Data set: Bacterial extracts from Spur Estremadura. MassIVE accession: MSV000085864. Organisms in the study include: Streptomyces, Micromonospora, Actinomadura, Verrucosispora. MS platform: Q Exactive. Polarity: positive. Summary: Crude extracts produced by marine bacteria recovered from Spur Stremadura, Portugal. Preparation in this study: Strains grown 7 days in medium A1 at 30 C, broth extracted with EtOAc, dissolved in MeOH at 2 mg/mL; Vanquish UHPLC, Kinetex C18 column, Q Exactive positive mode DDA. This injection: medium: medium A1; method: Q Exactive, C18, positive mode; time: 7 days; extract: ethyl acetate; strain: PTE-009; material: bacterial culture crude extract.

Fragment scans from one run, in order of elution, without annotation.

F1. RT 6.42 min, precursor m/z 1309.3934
365.1206,100 / 1309.3925,49 / 149.0233,38 / 347.1100,31 / 601.1904,31 / 129.0522,28 / 193.0490,20 / 583.1799,19 / 277.0682,14 / 837.2479,10 / 819.2375,9 / 89.0603,7 / 150.0262,7 / 306.3366,6 / 365.0761,5 / 195.0540,5 / 306.3092,4 / 513.1340,4 / 194.0526,4 / 648.8083,4 / 565.1654,4 / 873.3914,4

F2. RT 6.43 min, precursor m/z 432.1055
98.9845,100 / 174.9921,31 / 252.9969,26 / 176.9890,16 / 311.2940,16 / 250.9999,13 / 135.0571,12 / 387.0469,10 / 137.0540,7 / 119.0857,3

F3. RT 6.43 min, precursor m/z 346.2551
98.9845,100 / 233.1898,80 / 114.0723,33 / 149.0960,32 / 346.2550,28 / 163.1116,25 / 174.9921,23 / 220.1138,11 / 176.9890,11 / 252.9968,11 / 177.1273,9 / 221.0808,6 / 256.0601,5 / 250.9996,5 / 135.0805,5 / 329.0052,5 / 121.0649,4 / 234.1933,3

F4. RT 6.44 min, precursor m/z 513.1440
133.1013,100 / 201.1233,59 / 105.0702,53 / 93.0703,51 / 91.0547,39 / 309.0518,36 / 81.0704,27 / 335.1275,26 / 191.0338,26 / 273.0752,25 / 295.0963,24 / 119.0858,24 / 95.0860,22 / 255.0648,22 / 313.2120,22 / 107.0858,18 / 83.0496,17 / 121.1013,15 / 323.1278,13 / 109.1014,13 / 219.0286,12 / 151.1116,11

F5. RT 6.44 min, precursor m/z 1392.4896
149.0233,100 / 193.0496,86 / 89.0602,46 / 281.1017,36 / 237.0755,25 / 133.0860,19 / 473.1432,11 / 517.1684,4 / 115.0756,3 / 177.1122,3 / 325.1285,3

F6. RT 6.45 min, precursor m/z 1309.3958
365.1208,100 / 1309.3849,45 / 149.0232,38 / 601.1896,33 / 129.0522,30 / 347.1089,30 / 193.0493,24 / 583.1760,23 / 277.0671,21 / 89.0601,10 / 194.0534,7 / 221.0809,7 / 837.2504,7 / 150.0269,6 / 513.1362,6 / 474.4877,4 / 151.0287,4 / 181.1736,4 / 349.7309,3 / 95.9674,3 / 90.0637,3 / 75.0459,3

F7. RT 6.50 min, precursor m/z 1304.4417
149.0233,100 / 193.0495,84 / 89.0602,35 / 281.1017,34 / 237.0755,28 / 473.1440,15 / 133.0859,13 / 517.1693,5 / 709.2115,4 / 263.0911,3 / 115.0755,3

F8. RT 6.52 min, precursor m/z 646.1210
139.0154,100 / 98.9845,19 / 215.0232,19 / 217.0200,6 / 291.0310,5 / 293.0281,5 / 174.9920,4 / 601.0625,4 / 273.0649,4 / 351.0700,4 / 349.0729,3

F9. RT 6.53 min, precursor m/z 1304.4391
149.0233,100 / 193.0496,83 / 89.0602,36 / 281.1019,31 / 237.0756,26 / 473.1441,15 / 133.0859,10 / 709.2069,4 / 175.0388,3 / 517.1678,3 / 221.0812,3

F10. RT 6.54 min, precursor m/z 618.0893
139.0154,100 / 221.0807,26 / 98.9846,21 / 215.0232,18 / 217.0202,6 / 293.0283,4 / 291.0314,4 / 174.9921,4 / 349.0726,3 / 351.0701,3

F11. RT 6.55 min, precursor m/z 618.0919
139.0154,100 / 221.0807,33 / 98.9845,24 / 215.0232,19 / 217.0204,6 / 291.0311,5 / 174.9921,5 / 293.0284,5 / 349.0729,3 / 273.0651,3

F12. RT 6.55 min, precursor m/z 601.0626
139.0155,100 / 98.9846,25 / 215.0233,15 / 217.0200,4 / 174.9923,4

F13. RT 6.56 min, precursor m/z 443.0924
98.9845,100 / 139.0153,50 / 135.0571,48 / 135.1167,33 / 174.9921,32 / 389.1743,26 / 407.1848,22 / 107.0857,19 / 93.0703,19 / 257.0806,18 / 77.0158,17 / 81.0704,16 / 121.1014,13 / 271.0966,12 / 297.1114,11 / 250.9999,11 / 95.0859,11 / 133.1011,10 / 191.0336,10 / 203.0701,10 / 311.1267,9 / 109.1014,9

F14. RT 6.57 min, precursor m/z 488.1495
135.0571,100 / 98.9846,98 / 139.0154,47 / 174.9921,42 / 251.0001,35 / 443.0919,31 / 193.0990,29 / 215.0231,15 / 77.0158,14 / 212.0890,11 / 291.0316,7 / 309.0420,5 / 349.0732,4 / 367.0836,4 / 81.0704,4 / 107.0859,4 / 190.0497,3 / 273.0670,3 / 161.0959,3 / 135.1169,3

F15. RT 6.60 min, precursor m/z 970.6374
592.4355,100 / 434.2897,76 / 87.0445,34 / 161.0959,24 / 175.1116,23 / 189.1273,11 / 348.2527,11 / 346.2375,10 / 491.3879,9 / 281.1533,8 / 245.1897,8 / 147.0804,8 / 407.2932,7 / 247.2057,6 / 421.3108,6 / 489.3729,5 / 295.1685,4 / 85.1018,4 / 365.2480,4 / 105.0699,4 / 135.0804,4 / 163.1114,4

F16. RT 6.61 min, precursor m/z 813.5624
392.2793,100 / 624.4620,62 / 175.1117,40 / 161.0960,38 / 146.0811,22 / 189.1272,19 / 477.3726,18 / 221.0807,14 / 245.1897,14 / 434.2896,13 / 147.0804,11 / 247.2056,7 / 374.2687,6 / 203.1430,5 / 163.1117,5 / 130.0863,5 / 87.0445,5 / 233.1894,3 / 177.1272,3

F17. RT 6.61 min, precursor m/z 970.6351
592.4357,100 / 434.2898,79 / 87.0446,33 / 161.0960,25 / 175.1117,21 / 189.1272,13 / 348.2527,10 / 245.1898,9 / 407.2939,9 / 491.3876,9 / 147.0802,9 / 346.2375,8 / 247.2055,6 / 281.1534,6 / 421.3098,6 / 295.1690,5 / 85.1018,5 / 203.1428,4 / 135.0803,4 / 489.3745,4 / 365.2489,3 / 435.3274,3

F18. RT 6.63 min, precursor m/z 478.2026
309.0522,100 / 135.1168,60 / 107.0858,42 / 93.0703,40 / 321.0520,35 / 274.0833,30 / 231.0287,26 / 273.0755,17 / 245.0443,13 / 255.0651,12 / 153.1273,12 / 81.0704,8 / 259.0600,8 / 91.0546,8 / 443.1619,7 / 95.0859,6 / 285.0752,6 / 219.0288,6 / 77.0158,6 / 246.1690,6 / 232.0356,5 / 293.0104,5

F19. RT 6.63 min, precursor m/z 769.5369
580.4357,100 / 348.2530,95 / 161.0959,49 / 175.1116,42 / 330.2424,28 / 189.1272,23 / 434.2897,23 / 245.1897,19 / 147.0803,11 / 203.1431,6 / 163.1117,4 / 149.0961,4 / 233.1899,3

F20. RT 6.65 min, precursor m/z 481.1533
135.1168,100 / 311.0682,73 / 171.0934,33 / 107.0858,27 / 221.0443,27 / 463.1434,22 / 293.0571,20 / 257.0805,16 / 361.1198,14 / 239.0701,14 / 427.1671,13 / 93.0703,13 / 355.1094,12 / 357.1251,11 / 449.3090,9 / 161.0961,9 / 481.1530,8 / 245.0807,8 / 227.0702,8 / 373.1207,7 / 129.0466,7 / 162.0992,6

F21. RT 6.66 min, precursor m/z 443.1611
321.0521,100 / 231.0285,39 / 443.1615,27 / 81.0704,20 / 203.0337,19 / 285.0754,16 / 135.1168,13 / 245.0442,13 / 93.0703,12 / 309.0516,11 / 107.0858,11 / 257.0804,9 / 398.2322,8 / 267.0650,6 / 109.1015,6 / 353.1377,5 / 121.1012,5 / 375.0990,5 / 407.1838,5 / 95.0858,5 / 259.0598,5 / 239.0696,5

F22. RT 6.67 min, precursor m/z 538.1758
135.1168,100 / 107.0858,45 / 93.0703,32 / 152.1432,27 / 194.1538,11 / 121.1013,9 / 84.0813,8 / 321.0521,8 / 163.1117,5 / 180.1381,5 / 502.1991,5 / 79.0548,4 / 255.0648,4 / 285.0754,4 / 309.0517,4 / 273.0753,4 / 91.0546,4 / 389.1744,3 / 126.0914,3 / 81.0704,3

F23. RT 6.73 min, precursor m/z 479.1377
135.1167,100 / 107.0858,45 / 93.0702,36 / 309.0518,30 / 273.0752,18 / 255.0648,17 / 461.1272,16 / 337.1426,10 / 121.1012,9 / 219.0284,9 / 191.0337,8 / 163.1115,7 / 91.0546,7 / 425.1509,7 / 227.0699,6 / 105.0701,5 / 224.9946,5 / 119.0856,5 / 319.1323,5 / 389.1740,5 / 443.1624,5 / 243.0648,5

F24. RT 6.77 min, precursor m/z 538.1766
135.1168,100 / 107.0858,45 / 93.0703,33 / 152.1433,23 / 219.1741,23 / 201.1232,22 / 220.1775,19 / 91.0547,19 / 194.1538,12 / 121.1013,11 / 320.1680,11 / 84.0813,10 / 319.1644,8 / 202.1267,8 / 321.0520,7 / 136.1203,6 / 273.0746,6 / 81.0703,6 / 163.1116,5 / 255.0652,5 / 502.1997,5 / 309.0531,5

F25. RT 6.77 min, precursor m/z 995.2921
135.1169,100 / 93.0703,52 / 107.0859,44 / 309.0524,26 / 273.0756,17 / 337.1427,16 / 255.0649,14 / 153.1273,11 / 461.1266,9 / 91.0547,9 / 311.0487,9 / 219.0288,8 / 463.1252,8 / 191.0338,7 / 121.1013,6 / 319.1324,5 / 119.0858,5 / 136.1201,5 / 227.0697,5 / 389.1738,4 / 105.0701,4 / 224.9946,4

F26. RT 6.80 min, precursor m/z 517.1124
135.1167,100 / 273.0753,30 / 309.0520,29 / 107.0858,27 / 255.0649,26 / 171.0933,22 / 355.1093,20 / 311.0492,15 / 219.0286,13 / 463.1253,12 / 499.1017,12 / 243.0649,11 / 173.0903,11 / 93.0703,11 / 357.1067,10 / 425.1508,8 / 227.0699,8 / 121.1012,6 / 95.0859,6 / 191.0336,6 / 461.1275,6 / 224.9946,6

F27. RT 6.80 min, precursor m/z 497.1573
135.1168,100 / 93.0703,78 / 107.0858,64 / 461.1273,20 / 337.1430,20 / 355.1096,19 / 309.0518,19 / 425.1500,14 / 255.0647,13 / 273.0751,13 / 153.1273,13 / 224.9947,12 / 243.0650,10 / 91.0546,10 / 319.1328,9 / 191.0336,9 / 121.1012,8 / 119.0856,7 / 79.0548,7 / 219.0286,7 / 109.1014,6 / 389.1747,6

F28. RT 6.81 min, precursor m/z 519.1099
135.1167,100 / 273.0754,29 / 311.0492,29 / 107.0858,26 / 255.0648,24 / 357.1065,21 / 173.0903,21 / 309.0521,14 / 219.0285,13 / 501.0986,12 / 171.0933,11 / 463.1250,11 / 93.0703,10 / 355.1100,10 / 243.0650,10 / 427.1494,8 / 227.0700,7 / 191.0338,7 / 465.1228,6 / 121.1013,6 / 226.9914,6 / 136.1201,5

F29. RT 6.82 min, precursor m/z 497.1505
135.1168,100 / 93.0703,75 / 107.0858,65 / 355.1095,32 / 461.1275,27 / 337.1429,22 / 425.1502,20 / 309.0517,17 / 224.9946,15 / 153.1272,14 / 243.0650,13 / 273.0751,13 / 255.0648,12 / 121.1013,10 / 91.0547,10 / 327.1143,10 / 319.1322,10 / 119.0857,9 / 191.0335,9 / 395.0809,8 / 109.1014,7 / 341.0927,7

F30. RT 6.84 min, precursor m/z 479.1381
135.1168,100 / 107.0858,42 / 309.0520,29 / 93.0703,27 / 273.0754,17 / 255.0649,17 / 461.1273,15 / 337.1428,9 / 219.0287,8 / 425.1504,7 / 121.1013,7 / 163.1116,6 / 227.0702,6 / 191.0336,6 / 243.0650,6 / 91.0547,6 / 224.9949,6 / 119.0857,6 / 319.1324,5 / 105.0702,5 / 443.1641,5 / 389.1741,4

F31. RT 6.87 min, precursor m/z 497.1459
135.1168,100 / 153.1273,63 / 93.0703,52 / 107.0858,51 / 151.1117,25 / 81.0704,19 / 309.0519,16 / 337.1429,15 / 461.1263,14 / 109.1014,13 / 273.0753,12 / 109.0651,11 / 255.0648,10 / 191.0336,10 / 133.1011,9 / 121.1013,9 / 95.0859,9 / 355.1095,9 / 91.0546,8 / 425.1490,8 / 319.1320,7 / 243.0647,7

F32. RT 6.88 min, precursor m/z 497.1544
135.1168,100 / 153.1273,59 / 93.0703,50 / 107.0858,47 / 151.1116,19 / 309.0519,19 / 81.0704,16 / 337.1427,16 / 461.1263,13 / 109.1014,12 / 273.0754,12 / 255.0649,12 / 191.0336,11 / 109.0650,9 / 95.0859,8 / 425.1501,8 / 133.1012,8 / 319.1324,8 / 224.9947,8 / 121.1013,8 / 355.1093,7 / 91.0546,7

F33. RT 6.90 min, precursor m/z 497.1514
135.1168,100 / 107.0858,42 / 93.0703,42 / 153.1273,38 / 309.0520,28 / 461.1272,20 / 337.1430,16 / 273.0753,15 / 255.0647,13 / 109.1014,12 / 81.0704,11 / 425.1499,10 / 224.9947,10 / 319.1326,10 / 151.1116,10 / 191.0336,9 / 219.0286,8 / 121.1013,8 / 243.0647,8 / 95.0859,8 / 119.0856,7 / 133.1012,7

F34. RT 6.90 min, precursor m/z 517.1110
219.1741,100 / 135.1168,94 / 201.1232,64 / 299.1962,48 / 273.0754,26 / 107.0858,25 / 309.0522,24 / 165.1022,23 / 255.0649,21 / 171.0934,18 / 355.1093,17 / 153.1273,14 / 93.0703,13 / 185.1283,12 / 311.0491,12 / 463.1252,11 / 219.0287,10 / 243.0647,10 / 100.0397,9 / 499.1017,9 / 481.1393,9 / 81.0704,9

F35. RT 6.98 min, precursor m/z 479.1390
135.1168,100 / 107.0858,29 / 93.0703,16 / 319.1325,14 / 461.1276,14 / 337.1432,13 / 309.0522,11 / 425.1505,10 / 224.9948,8 / 273.0756,8 / 133.1012,8 / 119.0857,8 / 121.1013,7 / 305.1169,7 / 389.1746,7 / 255.0651,6 / 109.1014,6 / 291.1369,6 / 243.0651,6 / 191.0335,5 / 91.0546,4 / 163.1116,4

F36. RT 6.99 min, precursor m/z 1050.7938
117.0912,100 / 99.0808,38 / 175.1327,34 / 115.0755,31 / 87.0446,20 / 157.1223,17 / 233.1746,13 / 81.0704,11 / 101.0965,9 / 97.0651,8 / 215.1642,7 / 127.1120,6 / 85.0653,6 / 83.0861,5 / 155.1075,4 / 159.1375,3 / 75.0445,3 / 273.2063,3

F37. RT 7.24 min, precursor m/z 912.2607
149.0233,100 / 193.0495,62 / 473.1440,56 / 89.0602,38 / 281.1017,31 / 237.0754,25 / 709.2117,12 / 133.0859,11 / 517.1697,5 / 325.1285,3

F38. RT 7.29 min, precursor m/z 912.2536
149.0233,100 / 193.0496,60 / 473.1442,52 / 89.0602,37 / 281.1019,28 / 237.0757,24 / 709.2130,12 / 133.0859,10 / 517.1716,5 / 325.1274,3

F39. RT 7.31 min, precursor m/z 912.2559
149.0233,100 / 193.0495,58 / 473.1441,52 / 89.0602,37 / 281.1019,29 / 237.0754,23 / 709.2117,11 / 133.0859,10 / 517.1707,5

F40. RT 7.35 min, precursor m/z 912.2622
149.0233,100 / 193.0496,63 / 473.1441,52 / 89.0603,38 / 281.1017,26 / 237.0758,24 / 709.2114,13 / 299.0615,13 / 133.0860,11 / 517.1674,5 / 325.1272,3

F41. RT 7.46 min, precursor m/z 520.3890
452.3521,100 / 340.2271,19 / 298.2163,16 / 309.2789,13 / 186.0912,7 / 410.3409,6 / 89.0602,6 / 228.1020,6 / 87.0447,4 / 117.0913,3

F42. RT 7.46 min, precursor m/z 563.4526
183.1128,100 / 165.1022,58 / 226.1184,18 / 209.0920,18 / 503.4202,6 / 84.0813,6 / 138.0914,4

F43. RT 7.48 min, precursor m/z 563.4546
183.1128,100 / 165.1022,58 / 226.1184,19 / 209.0919,17 / 503.4211,7 / 84.0813,6 / 110.0603,4 / 138.0911,3

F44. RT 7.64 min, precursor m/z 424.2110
201.1230,100 / 327.2273,94 / 165.1020,33 / 109.1013,14 / 183.1126,13 / 154.0860,11 / 84.0812,11 / 100.0396,11 / 138.0911,5 / 137.1072,4 / 364.3567,4

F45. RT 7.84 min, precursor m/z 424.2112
201.1231,100 / 327.2274,94 / 165.1021,33 / 109.1014,14 / 183.1127,13 / 84.0812,11 / 154.0861,11 / 100.0396,11 / 138.0912,5 / 137.1072,4

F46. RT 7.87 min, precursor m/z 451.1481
451.1482,100 / 142.9385,67 / 331.1986,17 / 371.1917,16 / 189.0861,15 / 125.9358,7 / 153.9548,3

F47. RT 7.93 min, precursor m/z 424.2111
201.1231,100 / 327.2273,91 / 165.1020,32 / 109.1014,14 / 183.1126,12 / 154.0860,11 / 84.0812,10 / 100.0396,10 / 138.0912,5 / 137.1072,4

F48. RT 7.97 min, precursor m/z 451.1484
451.1485,100 / 142.9386,66 / 371.1917,18 / 331.1990,17 / 189.0862,14 / 125.9359,8 / 153.9545,3 / 205.0951,2

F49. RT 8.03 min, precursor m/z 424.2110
201.1232,100 / 327.2275,96 / 165.1021,32 / 183.1127,14 / 154.0861,11 / 109.1014,11 / 84.0813,11 / 100.0396,11 / 138.0912,5 / 137.1073,4

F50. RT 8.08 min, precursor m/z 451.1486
451.1484,100 / 142.9385,69 / 371.1914,18 / 331.1990,16 / 189.0862,16 / 125.9359,9 / 153.9549,4 / 205.0947,2

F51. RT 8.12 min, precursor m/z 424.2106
201.1233,100 / 327.2276,93 / 165.1022,32 / 183.1127,13 / 100.0397,10 / 84.0813,10 / 154.0862,10 / 138.0913,5 / 109.1013,5 / 137.1073,4

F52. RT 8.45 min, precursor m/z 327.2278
98.9846,100 / 187.1077,69 / 201.1233,43 / 151.0866,32 / 174.9921,21 / 123.0918,19 / 165.1022,17 / 140.0705,16 / 327.2272,15 / 154.0862,15 / 100.0396,13 / 169.0970,11 / 123.1171,11 / 81.0705,10 / 84.0813,9 / 109.1013,9 / 124.0759,7 / 112.0397,4 / 183.1121,4 / 251.0002,4 / 138.0916,4 / 137.1071,3

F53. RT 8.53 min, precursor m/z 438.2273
201.1232,100 / 341.2431,88 / 165.1021,32 / 183.1127,13 / 84.0813,11 / 154.0861,11 / 123.1169,11 / 100.0396,10 / 81.0704,7 / 138.0912,5 / 137.1074,4

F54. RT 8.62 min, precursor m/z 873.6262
455.3130,100 / 441.2973,84 / 100.0761,12 / 315.1557,3

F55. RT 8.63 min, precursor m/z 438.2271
201.1231,100 / 341.2430,85 / 165.1021,32 / 183.1127,13 / 123.1168,11 / 154.0861,11 / 100.0396,11 / 84.0812,11 / 81.0704,6 / 138.0911,5 / 137.1072,4

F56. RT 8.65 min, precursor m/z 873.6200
455.3130,100 / 441.2973,92 / 100.0761,17 / 117.0907,6 / 86.0604,4 / 315.1560,4 / 306.2815,4 / 115.0757,4 / 306.2523,3 / 89.0600,3

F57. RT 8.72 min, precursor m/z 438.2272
201.1231,100 / 341.2430,88 / 165.1021,32 / 183.1126,14 / 84.0812,11 / 154.0861,11 / 123.1168,11 / 100.0396,11 / 81.0704,6 / 138.0912,5 / 137.1073,4

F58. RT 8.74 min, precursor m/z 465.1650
465.1641,100 / 142.9385,62 / 313.0651,38 / 107.0858,18 / 385.2070,17 / 345.2147,16 / 93.0703,16 / 325.0652,15 / 203.1017,13 / 135.1168,12 / 221.0441,9 / 125.9359,8 / 312.0562,8 / 311.0476,6 / 447.1746,6 / 233.0445,6 / 275.0909,4 / 149.0233,4 / 273.0753,4 / 255.0654,4 / 95.0859,3 / 287.0909,3

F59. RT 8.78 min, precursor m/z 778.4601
341.2432,100 / 201.1233,71 / 165.1021,22 / 183.1127,9 / 154.0863,8 / 84.0813,8 / 100.0397,7 / 123.1171,5 / 117.0917,5

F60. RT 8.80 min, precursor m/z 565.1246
485.1698,100 / 332.0420,66 / 467.1601,14 / 333.0495,9 / 466.1661,5 / 306.2499,3 / 332.0044,3 / 306.2772,3

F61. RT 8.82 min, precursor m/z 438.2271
201.1231,100 / 341.2430,90 / 165.1020,31 / 183.1126,13 / 100.0396,11 / 154.0860,11 / 84.0812,10 / 123.1169,9 / 81.0704,7 / 138.0912,5 / 137.1073,4

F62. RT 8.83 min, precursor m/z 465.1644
465.1639,100 / 142.9385,62 / 345.2144,17 / 385.2070,16 / 313.0650,16 / 203.1016,13 / 107.0859,8 / 325.0652,7 / 125.9357,7 / 93.0703,6 / 221.0444,4 / 135.1167,4 / 312.0573,3 / 153.9542,3 / 95.0859,2 / 311.0517,2 / 447.1733,2 / 205.0943,2 / 233.0448,2

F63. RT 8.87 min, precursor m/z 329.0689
249.1120,100 / 98.9846,35 / 329.0688,18 / 174.9921,4
